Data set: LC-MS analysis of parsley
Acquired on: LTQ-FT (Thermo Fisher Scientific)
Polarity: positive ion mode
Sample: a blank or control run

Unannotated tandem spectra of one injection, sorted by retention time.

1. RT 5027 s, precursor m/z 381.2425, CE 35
363.262:100

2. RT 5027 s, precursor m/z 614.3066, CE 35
595.639:100 596.394:91 597.169:45 581.630:33 427.897:19 553.333:17 496.127:16 488.515:15 486.667:14 287.000:14 308.776:14 591.200:13 568.787:12 425.357:11 564.247:11 482.332:11 469.654:10 465.278:10 583.240:10 585.932:10 545.800:10 483.331:9 364.729:9 577.615:9 539.388:9 516.139:9 567.578:8 361.659:8 265.275:8 584.510:8 349.261:7 441.468:7 569.773:7 561.359:6 572.041:6 501.292:6

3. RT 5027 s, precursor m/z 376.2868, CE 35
358.415:100 357.255:63 359.260:60 330.279:37 317.216:30 335.243:27 320.118:24 341.336:23 195.085:18 207.128:15 327.230:14 360.432:14 228.940:14 247.071:14 281.028:13 166.069:13 350.951:13 367.003:13 345.011:13 286.909:12 249.031:12 132.886:11 279.291:11 284.353:10 254.867:9 289.246:9 116.947:9 178.185:9 331.365:9 257.123:8 328.243:8 316.221:7 349.149:7 347.308:6 319.231:6 248.160:5

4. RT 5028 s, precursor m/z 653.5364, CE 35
635.492:100 323.305:5 617.265:3 445.187:3 401.452:3 383.165:3 631.179:2 402.959:2 644.042:2

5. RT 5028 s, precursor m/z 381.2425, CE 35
363.313:100 364.314:29

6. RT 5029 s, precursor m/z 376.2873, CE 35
341.221:100 358.362:52 272.316:40 335.090:37 327.114:37 359.254:34 313.387:33 367.157:23 207.803:20 314.342:18 286.198:17 361.111:15 332.320:15 291.253:14 267.136:13 303.089:13 348.324:12 236.266:10 352.816:9 224.914:9 193.878:9 363.952:9 320.235:8 319.166:8 136.949:7 360.289:7 330.198:7 266.324:7 278.145:6 222.265:6 314.990:6 362.120:6 211.219:6 349.427:5 331.262:5 345.248:5

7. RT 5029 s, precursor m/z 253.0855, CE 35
151.079:100 235.023:62 217.198:24 225.099:19 129.085:16 238.153:15 197.129:10 211.208:9 169.033:9 195.162:8 95.032:8 132.943:8 175.117:7 209.216:7 179.186:7 237.119:5 152.066:5 176.870:5 193.175:4 124.939:4 183.190:4 138.978:4 135.004:4 147.174:4 121.096:4 76.876:3 155.003:3 167.071:3 212.030:3 102.963:3 141.135:3 123.109:3 164.862:3 149.069:3 239.096:3 109.007:3

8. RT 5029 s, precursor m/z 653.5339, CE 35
635.629:100 634.930:34 407.178:6 481.492:4 383.355:4 636.527:4 323.323:3 389.402:3 247.168:3 401.238:3 599.482:2 645.289:2 611.687:2 385.203:2

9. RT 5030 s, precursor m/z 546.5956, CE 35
529.478:100 528.448:59 500.609:26 510.778:21 537.850:15 489.355:10 308.196:9 342.342:9 480.743:9 417.239:7 255.189:7 488.401:7 483.246:7 498.094:7 498.753:7 230.100:6 497.336:6 443.144:6 426.224:6 495.018:6 531.585:6 393.471:6 374.257:6 423.345:6 486.541:5 328.286:5 350.675:5 412.210:5 491.888:5 372.904:5 512.727:5 267.299:5 403.270:5 265.122:5 335.366:4 318.985:4

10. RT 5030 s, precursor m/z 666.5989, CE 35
648.290:100 649.047:68 649.670:43 621.456:27 578.676:22 657.220:20 643.359:16 639.662:15 526.821:14 428.506:14 405.909:14 624.780:13 606.459:12 472.798:11 433.659:11 635.883:11 448.062:11 197.037:10 622.733:10 564.421:9 632.578:9 296.327:8 637.898:7 498.101:7 251.195:7 450.218:6 425.105:6 369.319:6 651.633:6 623.398:6 634.636:6 402.371:6 556.640:5 608.265:5 335.692:5 650.750:5

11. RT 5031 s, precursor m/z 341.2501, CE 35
323.249:100 247.308:5 135.098:4 121.094:4 161.083:3 149.122:2 175.084:2 189.037:2

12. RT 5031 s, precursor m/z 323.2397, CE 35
305.183:100 245.274:31 157.122:18 121.082:17 287.350:17 183.170:16 135.072:16 149.143:13 227.196:13 277.223:12 197.220:12 169.086:12 295.229:11 267.135:10 185.224:9 105.021:9 281.176:9 171.084:9 241.190:9 163.137:9 154.915:8 109.079:8 143.055:8 161.098:8 211.094:7 94.953:7 159.123:7 279.183:7 195.044:7 137.051:7 107.061:7 265.270:7 209.188:7 239.269:6 235.231:6 123.128:6

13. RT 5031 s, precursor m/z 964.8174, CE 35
946.284:100 947.442:79 869.308:47 803.738:37 918.207:34 961.328:26 309.346:26 742.882:25 892.150:24 907.138:24 856.285:22 929.421:21 669.650:21 646.038:21 900.195:21 920.021:19 711.765:19 903.104:19 924.355:17 649.851:17 751.541:16 363.041:15 330.247:14 683.931:13 794.443:13 876.818:13 585.753:11 475.300:10 936.131:10 948.126:10 882.096:9 872.822:9 625.880:9 723.031:7 699.664:7 892.988:7

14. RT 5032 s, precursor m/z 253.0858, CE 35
151.009:100 235.260:52 238.172:26 225.092:20 217.212:14 210.956:14 211.844:13 197.132:12 174.982:9 207.033:9 129.004:9 195.215:9 179.028:8 152.000:8 94.989:7 123.131:7 169.199:6 133.111:6 232.230:5 176.960:5 193.107:4 209.187:4 157.101:4 242.880:4 250.873:4 230.173:4 81.026:4 244.202:4 183.106:3 109.116:3 236.975:3 130.108:3 197.871:3 236.135:3 106.936:3 137.115:3

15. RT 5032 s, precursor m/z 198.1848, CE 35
83.069:100 97.056:93 107.060:60 121.076:55 69.029:54 81.005:49 95.054:48 93.081:45 111.021:41 99.994:35 128.165:29 180.159:28 109.072:24 114.117:23 86.025:19 79.044:19 157.023:18 72.012:17 125.070:15 67.019:14 135.040:14 142.132:13 71.015:13 110.056:9 154.118:8 181.123:8 85.024:7 162.186:7 96.046:6 60.074:4 74.096:4 70.003:4 170.071:4 126.069:3 119.085:3 101.999:3

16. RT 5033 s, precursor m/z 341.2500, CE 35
323.348:100 247.289:5 135.061:5 121.095:3 161.060:3 149.172:3 175.007:2 109.073:2 305.266:2 189.062:2 231.134:2 147.068:2

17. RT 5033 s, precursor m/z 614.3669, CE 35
596.282:100 595.548:80 567.791:76 597.376:45 578.620:28 572.640:26 381.409:25 420.098:21 585.621:20 605.116:20 479.747:19 361.207:19 577.824:19 573.312:18 362.356:17 200.079:16 524.976:16 481.449:15 527.407:15 583.402:14 550.722:14 565.130:13 569.379:13 555.229:12 551.738:11 553.409:11 379.220:11 427.394:10 285.057:10 463.338:10 545.187:10 581.768:10 568.561:10 507.651:10 554.331:9 450.339:9

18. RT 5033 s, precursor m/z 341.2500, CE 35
325.265:100 324.329:86 314.382:13 307.284:7 248.308:5 247.273:4 135.062:3 109.060:3 136.087:2 123.050:2

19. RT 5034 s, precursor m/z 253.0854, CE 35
151.025:100 235.251:38 225.176:30 237.990:21 217.235:16 129.041:13 174.995:10 152.008:9 207.236:9 211.961:9 211.240:9 197.111:8 169.027:8 229.946:7 123.029:7 178.965:6 155.092:5 185.223:5 193.215:4 195.139:4 80.960:4 146.941:4 135.155:4 109.009:4 208.898:3 167.071:3 99.023:3 106.983:3 165.118:3 176.826:2 76.900:2 205.196:2 159.130:2

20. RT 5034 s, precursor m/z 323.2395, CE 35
305.294:100 245.283:31 183.132:25 149.162:22 135.007:19 121.031:18 169.153:17 197.168:17 95.000:15 281.233:15 107.090:13 185.135:12 265.162:12 163.212:12 157.074:12 109.030:12 253.203:12 213.168:12 211.117:11 267.299:11 239.223:10 171.040:10 227.142:10 137.092:10 277.166:10 241.274:10 105.078:9 279.264:9 142.994:9 161.102:9 295.149:8 133.083:8 147.085:8 177.100:7 129.136:7 263.201:7

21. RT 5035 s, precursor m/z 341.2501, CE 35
323.261:100 247.302:5 135.073:5 121.069:3 161.070:3 149.138:3 175.116:2 305.337:2 109.089:2 217.187:2 231.177:2

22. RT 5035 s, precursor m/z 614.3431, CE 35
595.529:100 596.339:72 553.366:25 591.720:24 511.370:18 293.331:16 383.391:15 578.455:13 441.293:13 269.140:12 567.550:12 488.220:12 558.807:12 350.774:11 531.441:11 520.987:11 569.231:10 345.207:10 581.920:10 577.400:10 572.554:10 551.384:10 432.773:9 369.446:9 570.780:9 597.436:9 502.841:9 195.201:8 469.101:8 539.735:8 555.698:8 435.448:8 429.671:8 526.072:8 321.247:7 423.396:7

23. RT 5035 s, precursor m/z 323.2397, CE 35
305.208:100 245.225:42 247.236:40 183.021:29 287.345:22 135.014:18 169.120:17 281.343:17 171.122:16 197.191:15 120.934:15 295.313:15 267.244:14 149.112:13 133.104:13 104.954:12 185.132:11 277.118:10 199.152:10 265.109:10 109.095:9 147.166:9 107.011:9 249.163:9 157.074:9 209.114:8 167.097:8 213.235:8 139.097:8 189.218:8 94.946:7 143.103:7 251.268:7 195.088:7 235.215:7 279.104:7

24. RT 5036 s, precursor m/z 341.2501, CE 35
325.353:100 324.320:97 307.327:7 135.161:3 248.206:3 247.305:3 306.343:3 109.068:3 121.082:3 123.093:2 149.144:2 161.070:2

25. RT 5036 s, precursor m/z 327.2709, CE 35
310.259:100 309.246:44 250.242:7 214.121:6 299.340:5 249.212:5 282.309:5 213.088:5 129.059:4 143.020:4 292.338:4 97.061:4 155.009:4 227.089:3 228.164:3 111.022:3 199.205:3 169.129:3 254.235:2 95.057:2 130.001:2 123.133:2 300.288:2 157.025:2 241.248:2 156.181:2

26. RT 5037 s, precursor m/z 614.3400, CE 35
596.405:100 595.543:77 567.879:57 578.453:37 579.469:24 597.448:24 530.312:23 573.162:21 367.274:21 483.914:21 509.761:20 581.507:19 387.103:19 426.322:19 605.053:19 568.848:18 457.227:18 221.087:18 314.291:15 571.801:14 346.318:13 558.460:13 501.448:13 480.159:13 249.164:12 307.883:12 510.412:12 398.454:12 356.367:12 590.660:11 455.382:11 602.932:11 253.082:11 601.445:10 525.491:10 307.110:10

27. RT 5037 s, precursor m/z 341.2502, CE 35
325.279:100 324.293:79 307.268:5 247.235:4 135.110:3 123.165:2 121.018:2 188.886:2 175.102:2 109.073:2 306.236:2

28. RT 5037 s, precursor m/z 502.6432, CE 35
485.432:100 484.304:63 461.296:26 331.260:20 442.320:19 415.857:17 471.253:16 475.154:14 320.880:11 453.183:11 472.189:10 458.534:10 438.364:9 304.303:9 456.126:9 431.260:8 299.249:8 466.304:8 494.080:8 393.693:8 387.394:7 389.795:7 457.252:7 403.135:7 339.054:6 315.130:6 404.371:6 460.168:6 342.277:6 265.163:6 438.984:5 251.108:5 293.039:5 396.385:5 308.227:4 397.056:4

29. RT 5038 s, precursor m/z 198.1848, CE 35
96.956:100 83.067:84 107.035:59 81.034:47 121.135:46 93.040:41 68.970:36 94.965:35 180.165:33 100.083:31 111.078:31 128.154:27 125.086:24 79.025:22 114.063:22 163.139:20 86.030:20 156.012:18 72.041:17 66.950:15 156.999:13 138.151:12 109.058:12 181.196:11 123.106:10 139.032:7 91.036:6 142.185:6 84.987:6 123.943:5 97.998:5 110.028:4 84.046:4 99.083:4 140.146:3 127.043:3

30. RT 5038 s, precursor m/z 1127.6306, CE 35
1091.099:100 1109.071:79 1086.194:72 1057.532:58 1070.240:50 1051.962:32 1123.461:31 1085.328:27 845.896:26 538.804:23 1024.868:23 747.709:19 866.576:18 1081.446:13 891.639:10

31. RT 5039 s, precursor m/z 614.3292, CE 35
596.590:100 595.493:70 567.567:48 568.590:36 597.455:25 555.250:15 423.379:13 409.424:13 367.446:13 563.929:12 291.073:12 415.317:11 570.526:11 467.465:11 509.886:10 351.251:10 602.605:10 381.197:9 325.832:9 590.274:9 565.356:9 343.045:9 551.395:8 521.481:8 329.306:8 295.312:8 539.594:7 586.978:7 569.588:7 545.211:7 352.263:7 301.310:7 594.150:7 384.354:7 264.319:7 353.388:6

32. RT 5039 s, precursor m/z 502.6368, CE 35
484.453:100 485.449:97 494.266:41 411.061:30 495.768:23 280.998:23 344.179:18 456.319:18 360.393:18 466.861:17 397.214:16 443.459:16 420.326:14 472.147:14 387.361:13 439.321:12 325.197:12 321.315:12 457.216:11 459.494:10 398.312:10 380.905:10 367.373:10 477.100:10 415.308:10 486.975:8 206.818:8 191.010:7 339.206:7 352.397:7 435.002:7 461.118:7 149.119:7 283.999:7 483.207:7 446.532:7

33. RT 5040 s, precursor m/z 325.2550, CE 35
269.192:100 307.210:51 268.326:31 247.270:12 157.102:5 289.292:5 171.103:5 213.229:4 249.159:4 143.009:4 185.147:4 283.273:3 134.962:3 123.049:3 279.193:3 108.982:3 255.136:3 225.185:3 237.144:2 243.137:2 154.920:2 169.099:2 267.110:2 182.991:2 251.253:2 129.046:2 207.074:2

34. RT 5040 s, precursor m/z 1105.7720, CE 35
1026.803:100 795.716:72 505.810:50 814.172:46 1088.265:46 520.784:46 1069.619:42 931.983:41 1002.027:35 853.900:34 1085.195:34 1025.297:33 855.725:30 1099.695:26 1031.174:24 905.517:24 1030.520:24 639.612:22 737.727:22 679.836:21 1087.009:21 874.796:19 1049.163:18 979.437:18 1045.987:15 797.871:15 488.465:14 621.059:13 974.516:13 955.800:12 931.208:10 1058.275:10 507.425:8 973.242:6

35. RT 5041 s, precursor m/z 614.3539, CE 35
596.421:100 595.689:85 597.180:60 567.554:43 419.435:27 568.604:23 577.680:22 547.417:19 593.096:18 574.443:17 336.927:17 556.581:17 405.198:17 581.766:16 552.283:15 235.131:15 521.115:15 586.178:14 578.932:14 553.474:14 591.222:14 509.524:13 351.157:13 504.873:13 573.103:13 414.171:13 413.322:12 423.271:12 446.491:12 510.415:10 473.714:10 541.303:10 368.872:9 597.814:9 331.371:8 480.167:8

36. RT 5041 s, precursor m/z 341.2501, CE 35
323.307:100 324.280:65 135.086:6 247.296:5 121.101:4 161.105:4 217.151:4 149.135:3 108.988:3 248.265:3 231.272:3 305.262:3 189.169:2 203.157:2 175.107:2 245.258:2 306.383:2

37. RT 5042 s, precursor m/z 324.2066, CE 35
268.159:100 212.093:3 306.318:2

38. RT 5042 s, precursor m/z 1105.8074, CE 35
795.752:100 1059.159:84 796.845:71 1042.701:69 913.831:66 581.581:54 1069.494:48 833.957:48 831.849:48 1087.438:47 940.737:46 1089.257:43 973.021:43 737.733:33 797.675:32 1078.355:30 1044.090:29 521.540:29 975.741:28 524.525:28 949.826:28 859.127:27 1047.777:25 531.576:23 934.925:23 871.863:22 1061.426:21 1073.674:21 646.716:21 331.132:19 740.271:19 680.733:18 505.172:18 739.616:14 639.372:11 1055.067:11

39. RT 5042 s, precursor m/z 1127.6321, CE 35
1058.604:100 941.809:99 1068.930:99 1028.575:97 640.939:80 1030.107:71 1110.002:70 929.107:70 846.860:63 1067.368:55 400.074:52 932.225:51 873.936:46 845.876:39 553.492:29 1109.074:29 935.776:29 1011.949:22

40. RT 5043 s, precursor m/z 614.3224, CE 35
596.337:100 595.562:70 568.704:31 567.728:29 553.608:24 597.689:19 520.839:17 602.731:16 527.210:16 605.413:15 570.473:15 307.375:13 441.471:12 400.390:12 593.409:12 497.521:12 582.527:12 585.218:11 221.177:11 539.349:9 581.733:8 268.239:8 395.152:8 347.249:7 267.127:7 590.355:7 526.198:7 554.385:7 394.465:7 369.238:7 597.076:7 529.680:6 427.672:6 528.588:6 543.855:6 521.669:6
